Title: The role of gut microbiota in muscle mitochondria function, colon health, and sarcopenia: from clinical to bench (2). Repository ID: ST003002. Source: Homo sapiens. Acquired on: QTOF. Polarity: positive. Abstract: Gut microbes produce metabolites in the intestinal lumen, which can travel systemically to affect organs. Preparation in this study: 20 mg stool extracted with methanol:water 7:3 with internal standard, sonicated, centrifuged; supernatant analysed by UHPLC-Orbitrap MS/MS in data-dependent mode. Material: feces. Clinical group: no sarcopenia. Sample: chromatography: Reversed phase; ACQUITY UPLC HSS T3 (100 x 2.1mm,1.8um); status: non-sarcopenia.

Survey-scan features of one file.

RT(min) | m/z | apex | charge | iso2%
4.00 | 164.1 | 1.8e3 | - | -
4.00 | 736.4 | 1.6e3 | 1 | -
4.00 | 363.1 | 1.2e3 | - | -
4.00 | 126.1 | 1.1e3 | - | -
4.00 | 761.4 | 7.4e2 | - | -
4.00 | 136.1 | 7.2e2 | - | -
4.00 | 382.2 | 5.9e2 | - | -
4.00 | 279.2 | 4.5e2 | - | -
4.00 | 297.2 | 3.9e2 | - | -
4.00 | 226.1 | 2.5e2 | - | -
4.00 | 1062.6 | 1.2e3 | 1 | -
4.00 | 307.2 | 8.8e2 | - | -
4.00 | 1067.6 | 7.1e2 | 1 | -
4.00 | 551.3 | 3.6e2 | - | -
4.00 | 553.3 | 3.0e2 | - | -
4.01 | 543.3 | 1.5e3 | - | -
4.01 | 264.2 | 1.2e3 | - | -
4.01 | 355.2 | 1.2e3 | - | -
4.01 | 202.0 | 6.6e2 | - | -
4.01 | 531.8 | 6.1e2 | - | -
4.01 | 545.8 | 3.7e2 | - | -
4.01 | 534.3 | 3.6e2 | - | -
4.01 | 255.2 | 3.1e2 | - | -
4.01 | 267.1 | 2.6e2 | - | -
4.02 | 540.8 | 1.6e3 | - | -
4.02 | 545.3 | 8.7e2 | - | -
4.02 | 158.1 | 6.3e2 | - | -
4.02 | 550.8 | 5.2e2 | - | -
4.02 | 426.7 | 5.2e2 | - | -
4.02 | 239.2 | 3.3e2 | - | -
4.03 | 421.8 | 1.5e3 | - | -
4.03 | 426.2 | 1.5e3 | - | -
4.03 | 424.2 | 1.4e3 | - | -
4.03 | 845.4 | 1.3e3 | 1 | -
4.03 | 412.7 | 8.4e2 | - | -
4.03 | 415.2 | 5.2e2 | - | -
4.03 | 431.7 | 5.1e2 | - | -
4.03 | 413.2 | 3.7e2 | - | -
4.03 | 196.1 | 3.5e2 | - | -
4.03 | 237.1 | 3.2e2 | - | -
4.04 | 241.1 | 4.0e2 | - | -
4.04 | 320.1 | 3.8e2 | - | -
4.04 | 336.2 | 3.5e2 | - | -
4.05 | 597.3 | 9.5e2 | 1 | -
4.05 | 273.2 | 7.8e2 | - | -
4.05 | 470.2 | 4.5e2 | - | -
4.05 | 321.2 | 4.2e2 | - | -
4.05 | 130.1 | 3.3e2 | - | -
4.05 | 276.2 | 1.5e3 | 1 | -
4.05 | 292.2 | 4.3e2 | - | -
4.05 | 575.3 | 4.1e2 | - | -
4.05 | 554.3 | 3.8e2 | - | -
4.05 | 556.3 | 3.7e2 | - | -
4.06 | 403.7 | 1.5e3 | - | -
4.06 | 567.3 | 1.3e3 | 1 | -
4.06 | 572.8 | 8.6e2 | - | -
4.06 | 567.8 | 8.4e2 | - | -
4.06 | 805.4 | 7.0e2 | - | -
4.06 | 401.8 | 6.6e2 | - | -
4.06 | 553.8 | 5.8e2 | - | -
4.06 | 265.2 | 5.7e2 | - | -
4.07 | 130.1 | 1.7e3 | - | -
4.07 | 401.3 | 1.6e3 | - | -
4.07 | 244.0 | 8.8e2 | - | -
4.07 | 404.2 | 8.3e2 | - | -
4.07 | 573.3 | 5.8e2 | - | -
4.07 | 406.2 | 5.5e2 | - | -
4.07 | 284.2 | 4.2e2 | - | -
4.07 | 222.1 | 3.6e2 | - | -
4.07 | 350.2 | 3.4e2 | - | -
4.08 | 780.5 | 1.1e3 | - | -
4.08 | 206.1 | 9.4e2 | - | -
4.08 | 235.2 | 5.8e2 | - | -
4.08 | 388.2 | 3.8e2 | - | -
4.08 | 255.2 | 3.7e2 | - | -
4.08 | 361.2 | 3.3e2 | - | -
4.09 | 587.3 | 2.3e3 | - | -
4.09 | 367.2 | 7.4e2 | - | -
4.09 | 331.1 | 5.4e2 | - | -
4.09 | 453.7 | 5.1e2 | - | -
4.09 | 389.2 | 4.8e2 | - | -
4.10 | 443.8 | 1.9e3 | - | -
4.10 | 446.3 | 1.7e3 | - | -
4.10 | 198.0 | 1.3e3 | - | -
4.10 | 448.2 | 1.3e3 | 1 | -
4.10 | 889.4 | 8.5e2 | - | -
4.10 | 434.8 | 6.4e2 | - | -
4.10 | 448.7 | 5.4e2 | - | -
4.10 | 437.2 | 5.0e2 | - | -
4.10 | 278.2 | 3.7e2 | - | -
4.10 | 212.1 | 3.1e2 | - | -
4.10 | 193.1 | 2.4e2 | - | -
4.10 | 597.3 | 9.1e2 | - | -
4.10 | 391.2 | 6.1e2 | - | -
4.10 | 369.2 | 5.7e2 | - | -
4.10 | 487.3 | 3.7e2 | - | -
4.11 | 595.3 | 7.7e2 | - | -
4.11 | 109.1 | 5.4e2 | - | -
4.11 | 575.8 | 5.3e2 | - | -
4.11 | 211.1 | 2.8e2 | - | -
